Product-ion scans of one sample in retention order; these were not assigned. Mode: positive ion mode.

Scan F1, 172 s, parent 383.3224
mass 131.0809 | intensity 250
mass 137.0577 | intensity 178
mass 223.0942 | intensity 209
mass 247.1321 | intensity 173
mass 252.1357 | intensity 194
mass 305.0831 | intensity 178
mass 337.1671 | intensity 502
mass 347.1859 | intensity 185
mass 363.1731 | intensity 277
mass 381.1873 | intensity 1000

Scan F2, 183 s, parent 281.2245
mass 113.0604 | intensity 741
mass 121.1054 | intensity 911
mass 145.0647 | intensity 723
mass 157.0661 | intensity 714
mass 161.0588 | intensity 1000
mass 218.1239 | intensity 777
mass 219.1444 | intensity 768
mass 223.0661 | intensity 946
mass 262.1539 | intensity 955
mass 263.1644 | intensity 965

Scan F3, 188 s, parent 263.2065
mass 107.0847 | intensity 385
mass 119.0823 | intensity 331
mass 135.0782 | intensity 342
mass 171.1172 | intensity 418
mass 177.0877 | intensity 466
mass 183.1095 | intensity 324
mass 187.1136 | intensity 324
mass 245.1528 | intensity 527
mass 261.1102 | intensity 1000
mass 261.1281 | intensity 778

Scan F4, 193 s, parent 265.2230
mass 119.0857 | intensity 861
mass 131.0912 | intensity 592
mass 139.0731 | intensity 611
mass 161.1293 | intensity 815
mass 203.1346 | intensity 639
mass 207.1325 | intensity 694
mass 242.0875 | intensity 602
mass 247.1361 | intensity 935
mass 263.1243 | intensity 1000
mass 263.1649 | intensity 722

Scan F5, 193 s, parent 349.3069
mass 136.0798 | intensity 294
mass 185.0932 | intensity 220
mass 207.0980 | intensity 906
mass 208.1018 | intensity 308
mass 217.1233 | intensity 259
mass 262.1565 | intensity 367
mass 267.2980 | intensity 220
mass 329.1675 | intensity 297
mass 331.1907 | intensity 325
mass 347.1820 | intensity 1000

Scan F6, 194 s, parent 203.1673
mass 93.0746 | intensity 933
mass 139.1120 | intensity 757
mass 159.0875 | intensity 892
mass 160.0809 | intensity 824
mass 162.9713 | intensity 716
mass 172.0549 | intensity 824
mass 173.0690 | intensity 1000
mass 176.0790 | intensity 784
mass 179.0910 | intensity 716
mass 181.0560 | intensity 743

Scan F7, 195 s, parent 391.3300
mass 133.0631 | intensity 140
mass 165.0549 | intensity 142
mass 203.1061 | intensity 212
mass 214.1196 | intensity 1000
mass 215.1196 | intensity 176
mass 265.1023 | intensity 150
mass 279.1400 | intensity 162
mass 345.1646 | intensity 609
mass 389.1882 | intensity 244
mass 389.2221 | intensity 166

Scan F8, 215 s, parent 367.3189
mass 179.0685 | intensity 189
mass 207.1000 | intensity 608
mass 235.1308 | intensity 1000
mass 247.1316 | intensity 203
mass 247.1707 | intensity 216
mass 263.1622 | intensity 728
mass 321.1667 | intensity 272
mass 331.1902 | intensity 383
mass 365.1944 | intensity 227
mass 365.2295 | intensity 316

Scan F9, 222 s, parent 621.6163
mass 253.2211 | intensity 92
mass 311.2226 | intensity 283
mass 312.2242 | intensity 115
mass 315.1929 | intensity 329
mass 331.1889 | intensity 131
mass 333.0542 | intensity 96
mass 333.2018 | intensity 1000
mass 334.2050 | intensity 291
mass 335.2140 | intensity 208
mass 345.1852 | intensity 91

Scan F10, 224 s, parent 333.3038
mass 105.0692 | intensity 467
mass 121.0642 | intensity 625
mass 129.0681 | intensity 521
mass 131.0844 | intensity 473
mass 183.1107 | intensity 456
mass 215.1419 | intensity 549
mass 221.1172 | intensity 440
mass 299.1965 | intensity 847
mass 313.1773 | intensity 728
mass 331.1835 | intensity 1000

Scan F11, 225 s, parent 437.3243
mass 211.0596 | intensity 792
mass 217.0591 | intensity 680
mass 251.0859 | intensity 722
mass 287.0798 | intensity 680
mass 305.2808 | intensity 792
mass 321.1690 | intensity 847
mass 341.2177 | intensity 861
mass 357.2057 | intensity 680
mass 359.1551 | intensity 1000
mass 435.2977 | intensity 819

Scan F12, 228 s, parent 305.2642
mass 109.0976 | intensity 128
mass 190.0963 | intensity 137
mass 204.1103 | intensity 274
mass 218.1264 | intensity 1000
mass 219.1286 | intensity 177
mass 237.1004 | intensity 118
mass 250.1168 | intensity 134
mass 259.1310 | intensity 320
mass 260.1357 | intensity 132
mass 287.1645 | intensity 135

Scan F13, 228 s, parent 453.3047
mass 119.0824 | intensity 74
mass 138.0539 | intensity 53
mass 197.0945 | intensity 65
mass 199.1620 | intensity 60
mass 201.0527 | intensity 51
mass 239.1604 | intensity 1000
mass 240.1660 | intensity 142
mass 263.1057 | intensity 67
mass 272.1133 | intensity 51
mass 310.1353 | intensity 52

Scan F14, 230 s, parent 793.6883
mass 233.0919 | intensity 46
mass 378.2416 | intensity 42
mass 379.2433 | intensity 235
mass 380.2451 | intensity 98
mass 381.1589 | intensity 48
mass 437.1934 | intensity 1000
mass 438.1968 | intensity 266
mass 439.1982 | intensity 122

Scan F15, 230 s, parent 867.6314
mass 171.0791 | intensity 40
mass 178.1645 | intensity 41
mass 437.1891 | intensity 176
mass 451.2359 | intensity 43
mass 453.1662 | intensity 1000
mass 454.1688 | intensity 400
mass 455.1701 | intensity 116
mass 456.1676 | intensity 56
mass 583.2348 | intensity 41
mass 691.2075 | intensity 39

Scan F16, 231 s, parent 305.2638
mass 133.0640 | intensity 104
mass 177.0889 | intensity 104
mass 178.0969 | intensity 195
mass 204.1136 | intensity 108
mass 218.1280 | intensity 1000
mass 219.1013 | intensity 133
mass 219.1295 | intensity 126
mass 245.1166 | intensity 120
mass 259.1290 | intensity 392
mass 287.1589 | intensity 82

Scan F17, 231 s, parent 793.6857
mass 295.1497 | intensity 39
mass 365.1977 | intensity 40
mass 379.2426 | intensity 281
mass 380.2446 | intensity 46
mass 381.1634 | intensity 42
mass 381.2599 | intensity 44
mass 415.2029 | intensity 56
mass 437.1935 | intensity 1000
mass 438.1953 | intensity 335
mass 439.1934 | intensity 84

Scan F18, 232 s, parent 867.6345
mass 303.1286 | intensity 50
mass 437.1923 | intensity 116
mass 438.2092 | intensity 56
mass 453.1670 | intensity 1000
mass 453.2751 | intensity 42
mass 454.1730 | intensity 344
mass 455.1715 | intensity 156

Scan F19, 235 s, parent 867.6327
mass 249.1338 | intensity 108
mass 321.1323 | intensity 111
mass 437.1895 | intensity 351
mass 438.1929 | intensity 182
mass 449.2213 | intensity 99
mass 452.2809 | intensity 174
mass 453.1672 | intensity 1000
mass 454.1676 | intensity 474
mass 455.1724 | intensity 148
mass 485.2726 | intensity 99

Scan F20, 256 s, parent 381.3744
mass 110.9732 | intensity 562
mass 116.9604 | intensity 550
mass 127.0165 | intensity 562
mass 204.1832 | intensity 595
mass 255.0420 | intensity 562
mass 277.2192 | intensity 584
mass 337.1704 | intensity 640
mass 379.2367 | intensity 629
mass 379.2524 | intensity 977
mass 379.2590 | intensity 1000

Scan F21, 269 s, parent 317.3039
mass 161.0948 | intensity 500
mass 207.2075 | intensity 410
mass 241.0079 | intensity 389
mass 247.1251 | intensity 403
mass 256.1260 | intensity 410
mass 299.1935 | intensity 778
mass 299.2487 | intensity 424
mass 308.1561 | intensity 389
mass 315.1912 | intensity 875
mass 315.2218 | intensity 1000

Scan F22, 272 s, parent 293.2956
mass 147.1171 | intensity 400
mass 149.0977 | intensity 413
mass 160.1333 | intensity 432
mass 207.1387 | intensity 400
mass 273.1832 | intensity 900
mass 275.1638 | intensity 1000
mass 275.1947 | intensity 469
mass 276.2024 | intensity 463
mass 277.2095 | intensity 825
mass 291.1967 | intensity 556

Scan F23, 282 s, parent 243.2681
mass 109.1009 | intensity 135
mass 123.1112 | intensity 135
mass 125.0955 | intensity 162
mass 133.0966 | intensity 225
mass 137.0934 | intensity 129
mass 147.1171 | intensity 166
mass 165.1649 | intensity 177
mass 189.1637 | intensity 386
mass 197.1903 | intensity 1000
mass 225.1846 | intensity 278

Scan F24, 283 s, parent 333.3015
mass 123.1162 | intensity 685
mass 147.1176 | intensity 524
mass 165.0582 | intensity 734
mass 165.1307 | intensity 500
mass 205.0886 | intensity 778
mass 217.1919 | intensity 796
mass 235.1331 | intensity 487
mass 235.2047 | intensity 1000
mass 265.1727 | intensity 568
mass 331.1896 | intensity 858

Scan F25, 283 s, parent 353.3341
mass 112.0428 | intensity 602
mass 125.0599 | intensity 634
mass 165.1405 | intensity 548
mass 222.0873 | intensity 559
mass 288.9626 | intensity 591
mass 317.2274 | intensity 602
mass 318.1459 | intensity 602
mass 351.1000 | intensity 785
mass 351.2269 | intensity 667
mass 351.2857 | intensity 1000

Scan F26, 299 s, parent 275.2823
mass 91.0523 | intensity 381
mass 121.0991 | intensity 436
mass 133.1001 | intensity 632
mass 135.1165 | intensity 1000
mass 145.0994 | intensity 336
mass 147.1136 | intensity 306
mass 149.1311 | intensity 414
mass 235.1672 | intensity 306
mass 257.1891 | intensity 515
mass 259.2013 | intensity 345

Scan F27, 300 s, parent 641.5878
mass 206.1251 | intensity 39
mass 207.0990 | intensity 52
mass 246.1576 | intensity 117
mass 287.1619 | intensity 105
mass 315.1893 | intensity 82
mass 331.1797 | intensity 54
mass 333.2030 | intensity 1000
mass 334.2081 | intensity 158
mass 335.2127 | intensity 45
mass 355.1841 | intensity 95

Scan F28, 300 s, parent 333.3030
mass 133.0596 | intensity 53
mass 205.1185 | intensity 112
mass 206.1227 | intensity 131
mass 207.0983 | intensity 733
mass 245.1502 | intensity 55
mass 246.1579 | intensity 1000
mass 247.1621 | intensity 140
mass 278.1485 | intensity 93
mass 287.1617 | intensity 358
mass 315.1963 | intensity 65

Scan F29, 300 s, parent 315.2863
mass 105.0698 | intensity 800
mass 157.1010 | intensity 800
mass 182.1052 | intensity 815
mass 197.1542 | intensity 800
mass 201.1271 | intensity 1000
mass 205.2137 | intensity 861
mass 215.1474 | intensity 846
mass 217.1863 | intensity 876
mass 279.1339 | intensity 800
mass 297.1261 | intensity 938

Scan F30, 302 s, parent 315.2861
mass 105.9362 | intensity 486
mass 114.0904 | intensity 449
mass 119.0900 | intensity 495
mass 131.0892 | intensity 458
mass 133.1039 | intensity 477
mass 235.1314 | intensity 1000
mass 238.9709 | intensity 504
mass 296.2005 | intensity 523
mass 299.1990 | intensity 559
mass 302.2925 | intensity 486

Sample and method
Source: Cyanobacteria
Mass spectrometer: maXis
Preparation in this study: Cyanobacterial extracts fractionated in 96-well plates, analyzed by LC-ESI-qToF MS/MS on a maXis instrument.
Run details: method: LC-ESI-qToF MS/MS, maXis
Title: Cyanobacteria
